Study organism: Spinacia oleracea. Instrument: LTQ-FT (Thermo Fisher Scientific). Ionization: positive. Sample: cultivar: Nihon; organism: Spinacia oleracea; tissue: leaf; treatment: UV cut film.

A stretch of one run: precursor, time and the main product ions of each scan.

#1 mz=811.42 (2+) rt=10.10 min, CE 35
over 50%: 679.71 680.45 736.23 736.95. 15 to 50%: 665.82 666.48 722.59 788.12 1164.46 1165.47 1221.48. 4 to 15%: 723.50 728.00 793.54 994.39 1065.44 1066.46 1222.50.

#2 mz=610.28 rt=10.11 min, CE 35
over 50%: 397.18 448.15. 15 to 50%: 195.15 398.31 449.15 577.22. 4 to 15%: 236.11 365.21 366.17 368.11 436.07 437.21 578.21. up to 4%: 174.22 413.24 434.23 591.28 592.17.

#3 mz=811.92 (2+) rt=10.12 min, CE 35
over 50%: 680.57 737.10. 15 to 50%: 666.67 679.90 736.45 1165.46. 4 to 15%: 666.01 722.80 723.54 788.28 788.97 793.99 1066.40 1164.47 1166.45 1221.55 1222.52 1223.47.

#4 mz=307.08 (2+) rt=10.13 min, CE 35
over 50%: 130.15 298.53 355.06 484.14. 15 to 50%: 242.73 269.65 275.55. 4 to 15%: 260.63 381.00 409.12 538.05. up to 4%: 179.23 231.08 289.21 299.19 356.21 466.14 485.15.

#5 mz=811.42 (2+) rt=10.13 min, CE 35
over 50%: 680.44 736.18 736.98. 15 to 50%: 666.08 679.76 722.66 788.07 1164.53 1165.54. 4 to 15%: 667.01 727.69 788.89 793.35 994.32 1065.40 1066.41 1221.48 1222.45.

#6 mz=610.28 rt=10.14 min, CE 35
over 50%: 397.24 448.14. 15 to 50%: 195.16 398.21 449.20 577.20. 4 to 15%: 236.16 365.22 366.25 368.17 436.07 578.24. up to 4%: 174.24 224.17 348.26 434.16 437.09 592.24.

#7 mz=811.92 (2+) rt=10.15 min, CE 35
over 50%: 680.22 736.77. 15 to 50%: 666.27 681.02 722.80 737.50 788.49 1165.47. 4 to 15%: 667.04 723.49 727.83 728.53 793.94 1066.33 1164.45 1166.46 1221.65 1222.53.

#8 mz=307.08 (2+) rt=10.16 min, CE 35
over 50%: 130.10 298.55 355.07 484.07. 15 to 50%: 242.60 269.60 275.59. 4 to 15%: 231.01 243.28 260.80 381.07 409.01 538.05. up to 4%: 289.18 299.25 356.08 466.04 485.16.

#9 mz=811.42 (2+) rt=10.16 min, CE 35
over 50%: 680.08 736.91. 15 to 50%: 666.09 680.90 722.64 736.18 788.15 1164.47 1165.46. 4 to 15%: 666.84 788.88 793.19 793.94 1065.32 1066.35 1166.53 1221.46 1222.44.

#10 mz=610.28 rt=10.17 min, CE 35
over 50%: 397.20 448.17. 15 to 50%: 195.21 398.22 449.16 577.19. 4 to 15%: 236.23 365.19 366.25 368.22 436.10 578.31. up to 4%: 174.16 192.20 369.22 434.24 437.21 592.24.

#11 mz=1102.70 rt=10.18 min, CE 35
over 50%: 665.27 666.33. 15 to 50%: 485.45 486.23 647.21 648.27 1044.47 1084.42. 4 to 15%: 339.14 487.17 504.94 536.35 607.20 608.12 633.38 892.46 1043.41. up to 4%: 504.11.

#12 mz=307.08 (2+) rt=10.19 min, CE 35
over 50%: 130.14 298.53 355.04 484.07. 15 to 50%: 242.64 269.57 275.59. 4 to 15%: 299.19 356.03 380.99 409.12 538.20. up to 4%: 131.14 260.58 288.87 466.01 485.20 520.12.

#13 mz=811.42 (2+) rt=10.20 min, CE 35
over 50%: 680.08 736.58. 15 to 50%: 666.53 788.02 1164.45 1165.43. 4 to 15%: 665.78 680.95 722.30 723.00 727.69 737.40 788.86 793.10 1065.37 1066.34 1221.40 1222.47.

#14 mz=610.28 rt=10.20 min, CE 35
over 50%: 397.22 448.15. 15 to 50%: 195.15 398.22 449.17 577.18. 4 to 15%: 236.23 365.19 366.21 368.18 436.11 578.28. up to 4%: 174.17 224.20 348.23 434.20 437.24 591.41.

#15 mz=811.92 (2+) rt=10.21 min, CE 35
over 50%: 680.16 736.74 737.48. 15 to 50%: 666.50 680.96 722.97 788.27 1165.50. 4 to 15%: 665.71 728.18 788.90 793.98 1065.57 1066.43 1164.40 1166.49 1222.48 1223.45.

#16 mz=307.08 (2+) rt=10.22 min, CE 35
over 50%: 130.12 298.62 355.09. 15 to 50%: 242.72 269.65 275.54 484.12. 4 to 15%: 380.98 409.09 538.10. up to 4%: 177.14 179.02 231.09 261.19 276.25 356.17 465.99 485.19.

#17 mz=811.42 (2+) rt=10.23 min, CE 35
over 50%: 680.11 736.64. 15 to 50%: 666.12 722.63 737.47 788.16 1164.46 1165.47. 4 to 15%: 666.94 681.06 723.44 727.95 793.13 793.85 1065.34 1066.41 1221.46 1222.46.

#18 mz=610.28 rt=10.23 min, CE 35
over 50%: 397.21 448.17. 15 to 50%: 195.12 365.19 398.19 449.16 577.22. 4 to 15%: 236.15 366.21 368.13 436.20 578.23. up to 4%: 174.11 192.16 224.22 434.23 437.17 592.29.

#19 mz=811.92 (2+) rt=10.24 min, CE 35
over 50%: 680.38 736.70 737.42. 15 to 50%: 666.45 722.98 788.54 1165.46. 4 to 15%: 681.32 728.44 793.89 1065.46 1066.40 1067.43 1164.43 1166.49 1221.42 1222.50 1223.43.

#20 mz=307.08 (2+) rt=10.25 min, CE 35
over 50%: 130.07 298.60 355.05 484.02. 15 to 50%: 242.55 269.61 275.63 538.13. 4 to 15%: 243.25 381.15 409.14. up to 4%: 162.02 179.12 231.13 260.85 356.17 466.16 485.08.

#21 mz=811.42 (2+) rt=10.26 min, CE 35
over 50%: 680.59 736.97. 15 to 50%: 666.14 679.89 722.66 736.22 1164.42 1165.46. 4 to 15%: 666.96 723.42 788.29 789.03 793.66 1065.39 1066.41 1166.57 1221.44 1222.44.

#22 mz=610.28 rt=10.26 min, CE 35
over 50%: 397.24 448.20. 15 to 50%: 195.10 398.29 449.30 577.22. 4 to 15%: 236.24 365.22 366.22 368.25 436.19 578.26. up to 4%: 174.12 224.22 348.09 369.26 437.26 592.26.

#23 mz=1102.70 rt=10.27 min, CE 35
over 50%: 665.20 666.29. 15 to 50%: 485.26 486.31 648.24 1044.22 1084.47. 4 to 15%: 339.32 487.17 514.29 515.25 607.15 608.30 633.24 647.33 892.35 989.34 1074.40.

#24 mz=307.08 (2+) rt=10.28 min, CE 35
over 50%: 130.14 275.54 298.58 355.03 484.15. 15 to 50%: 242.63 269.66. 4 to 15%: 380.97 409.13 538.08. up to 4%: 179.24 231.19 260.74 276.22 289.41 356.05 466.19 485.19.

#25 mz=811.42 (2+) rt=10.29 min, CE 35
over 50%: 680.04 736.58. 15 to 50%: 666.49 722.67 737.37 788.12 1164.43 1165.43. 4 to 15%: 665.80 680.87 723.47 727.90 793.14 1065.48 1066.44 1166.48 1221.48 1222.47.

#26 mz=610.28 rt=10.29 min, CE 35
over 50%: 397.18 448.18. 15 to 50%: 195.05 398.29 449.19 577.22. 4 to 15%: 236.09 365.19 366.21 368.26 436.13 578.28. up to 4%: 174.20 192.21 224.16 337.25 369.28 437.15.

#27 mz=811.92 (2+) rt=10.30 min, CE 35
over 50%: 680.24 736.95. 15 to 50%: 666.23 680.99 723.19 1165.51. 4 to 15%: 667.01 722.53 728.34 737.89 788.28 788.97 793.63 1066.42 1164.54 1166.48 1222.43 1223.46.

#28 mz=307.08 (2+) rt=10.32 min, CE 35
over 50%: 130.11 298.53 355.06 484.15. 15 to 50%: 242.63 269.64 275.52. 4 to 15%: 299.17 381.06 409.13 538.03. up to 4%: 131.14 179.07 231.16 260.66 356.15 466.11 485.13.

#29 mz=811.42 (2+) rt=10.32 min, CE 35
over 50%: 680.05 736.55. 15 to 50%: 666.08 680.91 737.40 788.14 1164.45 1165.45. 4 to 15%: 722.40 723.09 727.69 793.03 994.34 1065.33 1066.42 1166.40 1221.47 1222.49.

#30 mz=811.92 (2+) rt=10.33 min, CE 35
over 50%: 680.20 736.71 737.46. 15 to 50%: 666.23 680.98 722.76 788.52 1165.45. 4 to 15%: 666.99 723.62 727.84 793.54 794.40 1066.51 1164.45 1166.44 1222.48 1223.50.

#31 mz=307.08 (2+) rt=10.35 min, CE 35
over 50%: 130.07 275.59 298.58 355.05 484.05. 15 to 50%: 242.67 269.58. 4 to 15%: 356.03 381.08 409.11 538.14. up to 4%: 179.00 231.14 246.66 260.54 290.34 466.16 485.08.

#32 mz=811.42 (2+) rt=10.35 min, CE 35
over 50%: 680.46 736.60. 15 to 50%: 666.12 679.78 722.62 737.42 788.51 1164.43 1165.46. 4 to 15%: 728.06 787.81 793.08 994.30 1065.41 1066.46 1166.41 1221.46 1222.49.

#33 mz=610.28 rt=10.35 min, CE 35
over 50%: 397.19 448.20. 15 to 50%: 195.06 398.29 449.28 577.20. 4 to 15%: 224.23 236.22 365.16 366.12 368.27 436.05 578.24. up to 4%: 174.18 348.28 434.07 437.18 592.29.

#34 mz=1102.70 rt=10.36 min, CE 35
over 50%: 665.25 666.31. 15 to 50%: 485.37 486.29 607.29 647.23 648.29 1044.20 1084.59. 4 to 15%: 339.11 340.25 504.23 608.31 834.23 860.19 892.32 893.25 971.65.

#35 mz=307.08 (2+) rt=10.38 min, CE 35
over 50%: 130.15 275.58 298.54 355.02 484.02. 15 to 50%: 242.65 269.58 538.04. 4 to 15%: 299.17 356.13 381.09 409.07. up to 4%: 179.08 231.04 260.66 276.21 466.10 485.06.

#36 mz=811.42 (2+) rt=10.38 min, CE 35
over 50%: 680.12 736.65. 15 to 50%: 666.58 680.91 722.68 737.33 1165.40. 4 to 15%: 665.76 723.46 737.96 788.50 793.11 794.06 1066.48 1164.48 1166.48 1221.53 1222.46.

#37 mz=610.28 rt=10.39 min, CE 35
over 50%: 397.28 448.18. 15 to 50%: 195.12 398.30 449.23 577.21. 4 to 15%: 236.14 365.22 366.21 368.18 436.12 578.19. up to 4%: 174.13 192.14 224.33 369.20 434.21 592.24.

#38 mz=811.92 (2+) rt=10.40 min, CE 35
over 50%: 680.16 736.72 737.44. 15 to 50%: 666.53 680.93 723.10 788.54 1164.44 1165.50 1222.42. 4 to 15%: 727.72 728.54 793.38 794.09 1065.35 1066.39 1166.47 1223.48.

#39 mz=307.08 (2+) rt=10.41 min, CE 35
over 50%: 130.12 298.60 355.10 484.10. 15 to 50%: 242.55 269.62 275.58 538.12. 4 to 15%: 243.19 381.06 409.00. up to 4%: 162.08 179.13 230.99 276.23 290.21 356.08 466.06.

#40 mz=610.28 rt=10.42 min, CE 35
over 50%: 397.19 448.15. 15 to 50%: 195.12 365.15 398.21 449.14 577.21. 4 to 15%: 236.24 366.25 368.17 436.13 578.30 592.17. up to 4%: 174.23 336.21 434.12 437.22 591.24.

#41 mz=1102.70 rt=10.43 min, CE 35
over 50%: 665.22 666.27. 15 to 50%: 485.31 486.22 607.45 647.25 648.30 1044.34 1084.46. 4 to 15%: 339.24 391.18 504.31 608.45 860.14 891.87 892.60 893.28 989.50.

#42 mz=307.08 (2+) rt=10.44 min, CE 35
over 50%: 130.16 298.57 355.08 484.10. 15 to 50%: 242.56 269.59 275.64 409.04. 4 to 15%: 243.19 260.83 299.22 381.04 538.12. up to 4%: 179.14 231.18 246.72 356.12 485.15.

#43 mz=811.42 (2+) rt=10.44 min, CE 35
over 50%: 680.13 736.80. 15 to 50%: 666.17 722.70 1165.47. 4 to 15%: 666.86 681.00 788.32 793.52 995.30 1065.44 1066.42 1164.48 1166.43 1221.43 1222.46 1223.56. up to 4%: 789.11.

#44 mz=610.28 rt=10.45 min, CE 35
over 50%: 397.17 448.18. 15 to 50%: 195.12 398.17 449.17 577.22. 4 to 15%: 174.22 236.14 365.21 366.22 368.16 436.08 578.32. up to 4%: 224.34 348.22 434.18 437.21 592.27.

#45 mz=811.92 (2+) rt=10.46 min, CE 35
over 50%: 680.23 736.78. 15 to 50%: 666.20 681.00 722.76 737.50 788.51 1165.45. 4 to 15%: 667.05 723.54 728.09 793.29 794.04 1066.43 1164.38 1166.44 1222.52 1223.49.

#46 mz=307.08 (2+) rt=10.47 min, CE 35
over 50%: 130.15 275.61 298.53 355.08 484.09. 15 to 50%: 242.80 269.55 409.04 538.07. 4 to 15%: 299.15 356.08 381.08. up to 4%: 179.08 231.12 260.57 290.35 466.00 485.09.

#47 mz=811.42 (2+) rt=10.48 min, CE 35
over 50%: 680.12 736.98. 15 to 50%: 666.17 680.98 722.71 736.30 788.13 1164.48 1165.48 1222.44. 4 to 15%: 723.46 727.60 793.15 793.91 1065.45 1066.41 1166.48 1221.50.

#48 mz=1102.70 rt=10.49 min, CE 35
over 50%: 665.19 666.25. 15 to 50%: 647.23 648.30 1044.36 1084.51. 4 to 15%: 339.09 485.26 486.32 487.35 505.28 514.35 607.34 608.29 746.11 892.30 893.36 1043.38.

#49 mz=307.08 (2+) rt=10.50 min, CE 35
over 50%: 130.10 298.49 355.03. 15 to 50%: 242.63 269.61 275.59 484.07. 4 to 15%: 299.18 356.13 381.06 409.11 538.05. up to 4%: 179.15 231.18 260.94 276.24 289.11 466.15.

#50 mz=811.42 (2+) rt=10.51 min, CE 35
over 50%: 680.08 736.60. 15 to 50%: 666.08 680.90 722.67 737.47 788.10 1164.54 1165.48. 4 to 15%: 728.06 793.09 793.95 994.39 1065.38 1066.43 1166.41 1221.51 1222.54.

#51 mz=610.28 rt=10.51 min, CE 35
over 50%: 397.20 448.15. 15 to 50%: 195.19 398.26 449.14 577.23. 4 to 15%: 236.23 365.22 366.24 368.09 436.16 578.30 592.20. up to 4%: 174.23 369.07 434.18 437.22 591.18.

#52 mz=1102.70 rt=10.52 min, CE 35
over 50%: 666.30. 15 to 50%: 647.17 665.23 1044.55 1084.82. 4 to 15%: 339.24 485.31 486.28 487.30 504.16 607.19 608.31 648.27 892.58 971.24 989.39 1043.68 1084.09.

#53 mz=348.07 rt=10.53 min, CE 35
over 50%: 136.06. 4 to 15%: 119.13.

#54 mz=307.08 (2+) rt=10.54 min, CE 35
over 50%: 130.04 298.65 355.08 484.09. 15 to 50%: 242.66 269.67 275.59. 4 to 15%: 356.18 380.97 409.17 538.17. up to 4%: 179.19 231.04 260.60 276.24 288.92 466.05 485.18.

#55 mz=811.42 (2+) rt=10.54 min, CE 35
over 50%: 680.05 736.56. 15 to 50%: 666.05 722.66 1164.46. 4 to 15%: 680.94 727.62 737.43 788.01 793.56 994.33 1065.40 1066.41 1165.49 1166.50 1221.47 1222.50. up to 4%: 666.93.

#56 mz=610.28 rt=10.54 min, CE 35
over 50%: 397.27 448.20. 15 to 50%: 195.09 398.27 449.23 577.23. 4 to 15%: 236.16 365.18 366.22 368.18 436.20 578.31. up to 4%: 174.18 224.20 369.15 380.12 437.14 592.38.

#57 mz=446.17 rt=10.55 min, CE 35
over 50%: 150.13. 15 to 50%: 133.14. 4 to 15%: 148.08 427.97. up to 4%: 314.18 341.74 409.40 429.94.

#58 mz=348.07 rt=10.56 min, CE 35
over 50%: 136.10. 4 to 15%: 119.16.

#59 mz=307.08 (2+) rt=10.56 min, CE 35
over 50%: 130.17 275.61 298.60 355.06 484.07. 15 to 50%: 242.65 269.62. 4 to 15%: 356.08 381.07 409.14 485.18 538.20. up to 4%: 131.18 179.09 231.21 233.39 260.62 466.12.

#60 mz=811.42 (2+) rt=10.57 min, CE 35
over 50%: 736.58. 15 to 50%: 666.54 679.82 680.47 722.61 1164.48 1165.47. 4 to 15%: 665.74 723.51 727.60 737.44 787.79 788.50 793.12 994.32 1065.38 1221.45 1222.51.
